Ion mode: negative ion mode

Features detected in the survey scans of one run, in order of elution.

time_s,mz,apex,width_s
171,415.183,5.5e6,3
171,500.236,4.2e6,3
171,583.237,2.2e6,3
171,295.043,2.1e6,6
171,415.162,1.8e6,3
171,644.289,1.8e6,3
171,527.283,1.6e6,4
171,285.109,1.1e6,12
171,231.135,9.3e5,5
171,362.137,8.8e5,7
171,530.209,8.3e5,3
172,456.210,3.0e6,11
172,188.092,3.8e6,4
172,369.178,3.8e6,4
172,266.151,2.5e6,4
172,719.348,2.0e6,5
172,194.045,1.8e6,4
172,301.177,1.7e6,5
172,196.061,1.5e6,4
172,471.173,1.3e6,5
172,317.135,1.2e6,24
172,254.151,9.6e5,4
172,610.266,8.7e5,2
172,556.261,8.3e5,2
173,551.687,2.4e6,2
173,437.215,1.9e6,3
173,284.162,1.6e6,5
173,414.235,1.3e6,3
173,238.072,1.0e6,5
173,601.300,5.5e6,3
173,259.130,5.3e6,7
173,789.364,3.4e6,3
173,817.310,3.3e6,4
173,505.654,1.9e6,8
173,606.162,1.8e6,3
173,486.238,1.2e6,5
173,664.267,9.8e5,7
173,464.214,8.5e5,3
173,643.276,8.5e5,3
174,604.204,4.1e6,3
174,385.209,3.6e6,7
174,562.274,1.7e6,3
174,489.183,1.1e6,6
174,365.156,1.0e6,3
174,151.039,9.8e5,14
174,259.109,8.8e5,9
174,167.034,8.4e5,5
174,455.251,4.3e6,3
174,554.246,4.3e6,4
174,773.243,3.7e6,3
174,544.262,3.3e6,4
174,558.278,2.2e6,3
174,344.219,1.5e6,3
174,590.251,1.2e6,2
174,380.146,9.4e5,7
175,445.212,6.2e6,3
175,608.268,1.8e6,3
175,584.237,1.7e6,4
175,411.188,1.6e6,4
175,628.295,1.6e6,4
175,458.262,1.5e6,3
175,302.136,1.4e6,6
175,378.178,1.3e6,3
175,218.045,1.1e6,5
175,578.258,9.5e5,7
175,442.096,8.9e5,13
175,563.247,2.1e6,3
175,303.156,1.8e6,7
175,703.353,1.8e6,4
175,172.061,1.6e6,6
175,128.071,1.6e6,6
175,545.637,1.5e6,6
175,483.155,1.1e6,2
175,487.240,1.0e6,5
175,449.640,9.2e5,3
175,611.267,8.9e5,4
176,514.251,3.1e6,4
176,130.058,1.7e6,8
176,527.175,1.5e6,3
176,842.426,1.4e6,3
176,489.623,1.4e6,6
176,454.267,1.4e6,2
176,816.326,1.0e6,4
176,603.300,1.0e6,11
176,735.224,5.4e6,3
176,324.156,3.7e6,3
176,427.256,2.9e6,7
176,697.268,2.2e6,3
176,246.098,2.0e6,7
176,600.300,1.7e6,3
176,417.236,1.5e6,4
176,699.331,1.2e6,4
176,409.183,1.2e6,3
176,477.198,1.0e6,2
176,744.715,8.4e5,6
177,674.300,3.4e6,2
177,413.204,3.0e6,4
177,381.043,1.8e6,15
177,300.156,1.7e6,4
177,385.074,1.5e6,6
177,502.251,1.2e6,5
177,753.227,1.2e6,5
177,72.806,1.1e6,3
177,552.243,9.6e5,4
177,72.808,8.6e5,2
177,503.199,6.7e6,4
177,783.353,3.7e6,4
177,498.221,3.3e6,3
177,260.104,2.4e6,4
177,245.060,2.2e6,4
177,663.264,1.9e6,3
177,229.065,1.2e6,3
177,535.262,9.2e5,7
177,314.209,8.4e5,4
178,470.262,4.9e6,3
178,331.115,3.4e6,10
178,445.182,2.6e6,10
178,393.133,1.5e6,3
178,379.172,1.5e6,5
178,543.103,1.4e6,8
178,513.267,1.2e6,4
178,299.115,1.1e6,3
178,529.227,8.7e5,2
178,633.289,5.8e6,3
178,527.247,3.7e6,4
178,650.279,3.6e6,3
178,645.311,3.3e6,6
178,190.896,1.9e6,8
178,479.142,9.7e5,4
178,369.214,9.4e5,2
178,298.177,9.0e5,8
178,594.661,9.0e5,3
179,243.171,4.5e6,3
179,524.234,1.3e6,3
179,286.093,1.2e6,3
179,266.115,9.3e5,3
179,342.167,6.8e6,3
179,529.262,3.7e6,3
179,403.172,2.0e6,12
179,425.168,1.5e6,13
179,405.224,1.3e6,6
179,425.192,1.0e6,3
179,541.145,1.0e6,7
179,810.228,8.9e5,4
179,314.172,8.8e5,20
180,484.205,5.1e6,4
180,330.203,4.3e6,3
180,343.115,3.2e6,3
180,245.093,1.6e6,5
180,188.035,1.4e6,4
180,469.143,6.0e6,3
180,415.220,4.4e6,9
180,126.001,3.0e6,3
180,169.991,2.6e6,3
181,287.125,3.8e6,19
181,539.112,1.8e6,4
181,594.254,1.4e6,3
181,759.368,1.2e6,2
181,225.051,1.0e6,3
181,252.051,9.7e5,3
181,528.232,9.5e5,2
181,711.404,9.3e5,2
181,553.124,5.3e6,3
181,907.405,3.3e6,2
181,834.389,2.9e6,4
181,137.023,2.4e6,8
181,566.258,2.2e6,3
181,551.166,2.1e6,3
181,293.114,1.8e6,4
181,435.188,1.4e6,4
181,630.291,9.7e5,2
181,704.731,9.5e5,4
181,631.294,8.6e5,2
181,475.182,8.4e5,3
182,627.263,4.0e6,3
182,766.300,1.5e6,3
182,586.236,1.4e6,4
182,727.327,1.0e6,2
182,597.257,9.0e5,4
182,542.246,6.8e6,4
182,546.242,3.7e6,3
182,387.188,2.9e6,5
182,634.294,2.0e6,5
182,488.260,1.9e6,12
183,775.347,1.3e6,2
183,252.088,1.1e6,3
183,293.151,1.1e6,3
183,473.189,1.0e6,4
183,366.107,9.7e5,12
183,113.060,8.4e5,4
183,808.304,6.1e6,3
183,381.178,4.4e6,3
183,213.088,3.2e6,4
183,316.188,3.0e6,3
183,558.241,2.6e6,3
183,369.178,2.3e6,4
183,541.262,1.8e6,3
183,524.152,1.5e6,3
183,798.400,1.4e6,2
183,545.294,1.3e6,2
183,601.281,9.2e5,5
184,386.102,4.7e6,3
184,242.187,3.5e6,3
184,358.162,2.4e6,7
184,429.235,1.9e6,4
184,573.361,1.5e6,2
184,243.135,1.3e6,4
184,541.299,1.2e6,3
184,459.228,1.2e6,4
184,772.261,1.0e6,3
184,514.288,9.8e5,2
184,621.252,1.6e6,3
184,359.146,1.4e6,4
184,428.156,1.3e6,3
184,770.303,8.5e5,2
184,459.209,2.2e6,4
184,316.086,2.0e6,3
184,361.071,1.3e6,4
184,397.245,1.1e6,4
184,318.109,1.0e6,4
184,224.056,9.5e5,4
185,750.308,5.3e6,3
185,473.225,5.3e6,3
185,300.193,3.4e6,3
185,308.135,2.3e6,4
185,555.242,2.2e6,3
185,415.202,1.7e6,3
185,625.356,1.5e6,2
185,587.246,1.3e6,2
185,353.147,9.3e5,3
185,482.225,5.9e6,3
185,447.225,3.3e6,3
185,360.177,3.2e6,6
185,657.265,2.7e6,4
185,670.341,2.2e6,3
185,301.104,1.3e6,14
185,576.234,1.3e6,3
186,375.141,6.9e6,3
186,312.157,6.1e6,3
186,342.130,5.9e6,4
186,230.103,3.6e6,3
186,181.050,2.9e6,5
186,554.678,2.1e6,3
186,399.224,1.5e6,4
186,675.319,1.3e6,2
186,568.225,1.3e6,2
186,260.114,8.5e5,3
186,720.331,5.2e6,3
186,375.085,4.5e6,6
186,813.256,3.1e6,6
186,773.321,1.4e6,5
186,809.337,1.1e6,2
186,704.732,1.0e6,4
186,406.124,1.0e6,5
186,542.707,1.0e6,2
187,601.236,2.9e6,3
187,764.336,2.7e6,6
187,389.157,1.5e6,5
187,470.087,9.1e5,3
187,588.289,4.7e6,3
187,254.151,1.0e6,7
187,571.274,9.8e5,6
188,699.332,2.3e6,4
188,328.188,1.2e6,5
188,479.213,1.1e6,2
188,227.013,4.5e6,3
188,424.122,1.4e6,2
188,328.045,1.1e6,15
188,505.654,9.7e5,11
188,392.194,8.6e5,3
188,617.277,8.4e5,10
188,608.198,8.3e5,2
189,715.283,6.2e6,8
189,402.151,4.3e6,8
189,525.196,3.1e6,3
189,454.267,1.3e6,4
189,462.119,1.1e6,13
189,485.189,9.7e5,7
189,698.336,9.6e5,2
189,624.264,2.7e6,3
189,479.227,2.4e6,4
189,657.321,1.9e6,4
189,713.383,1.5e6,4
189,498.158,8.7e5,5
189,203.056,8.4e5,4
190,905.448,2.5e6,3
190,675.266,2.4e6,3
190,590.258,9.7e5,2
190,449.204,1.8e6,3
190,314.115,1.3e6,4
191,733.289,2.9e6,6
191,343.198,2.5e6,3
191,802.311,1.5e6,4
191,773.351,1.2e6,4
191,376.155,1.2e6,4
191,319.130,9.0e5,3
191,617.312,6.1e6,3
191,471.209,2.8e6,4
191,515.283,2.8e6,3
191,531.194,2.5e6,4
191,478.679,1.6e6,3
191,702.208,1.5e6,3
191,236.093,1.4e6,5
191,151.039,1.3e6,6
191,727.363,1.3e6,3
191,773.385,1.2e6,7
191,239.997,1.1e6,5
191,545.210,9.8e5,2
191,474.228,9.1e5,2
191,493.193,8.4e5,4
192,358.198,4.1e6,4
192,808.304,4.1e6,3
192,345.130,3.6e6,9
192,374.193,3.5e6,4
192,165.019,2.7e6,5
192,443.214,2.3e6,4
192,227.049,2.2e6,3
192,958.363,1.8e6,3
192,330.109,1.8e6,8
192,688.316,1.7e6,3
192,168.066,1.7e6,17
192,529.299,1.3e6,2
192,476.225,1.0e6,5
192,700.250,9.7e5,3
192,441.271,8.8e5,2
192,444.246,8.7e5,4
192,427.220,8.5e5,11
192,601.265,6.0e6,3
192,333.130,4.4e6,19
192,411.188,1.5e6,3
192,524.152,1.5e6,3
192,280.083,1.1e6,3
193,300.099,4.0e6,4
193,573.269,3.7e6,8
193,399.188,2.2e6,7
193,429.217,1.6e6,2
193,412.081,1.2e6,3
193,223.108,1.1e6,5
193,258.098,8.4e5,11
193,543.194,3.0e6,6
193,197.129,2.5e6,8
193,229.098,1.9e6,3
193,498.202,1.7e6,3
193,181.098,1.5e6,7
193,414.235,1.3e6,5
193,408.141,9.8e5,4
194,524.182,2.6e6,3
194,314.136,2.1e6,13
194,418.114,1.8e6,3
194,346.104,1.1e6,3
194,557.276,3.7e6,3
194,357.214,2.6e6,4
194,301.140,2.2e6,4
194,610.284,1.4e6,3
194,390.168,8.5e5,10
195,344.182,6.3e6,4
195,261.088,5.3e6,3
195,483.155,4.7e6,4
195,546.259,2.0e6,2
195,326.172,1.6e6,4
195,496.240,1.5e6,3
195,273.146,1.2e6,4
195,384.177,8.3e5,6
195,531.260,6.4e6,3
195,599.129,3.4e6,3
195,188.092,2.7e6,4
195,597.171,2.5e6,3
195,405.224,2.0e6,4
195,555.107,1.9e6,10
195,173.008,1.9e6,37
195,481.194,1.7e6,3
195,415.045,1.6e6,10
195,515.662,1.3e6,2
195,628.246,1.3e6,3
195,432.198,1.3e6,6
195,268.032,1.1e6,4
196,744.339,6.5e6,3
196,271.130,4.8e6,10
196,444.162,2.3e6,8
196,445.230,2.0e6,4
196,745.318,2.0e6,2
196,512.272,2.0e6,7
196,403.136,1.9e6,4
196,701.218,1.6e6,4
196,407.149,1.2e6,2
196,667.250,1.1e6,3
196,582.289,1.1e6,3
196,413.240,1.0e6,3
196,487.205,8.6e5,3
196,658.304,8.5e5,10
196,433.212,5.2e6,3
196,708.213,3.7e6,4
196,557.209,1.1e6,3
196,598.196,8.4e5,4
197,181.050,3.6e6,5
197,484.205,3.5e6,4
197,468.147,3.4e6,3
197,487.187,2.5e6,3
197,995.495,1.6e6,5
197,276.102,1.5e6,3
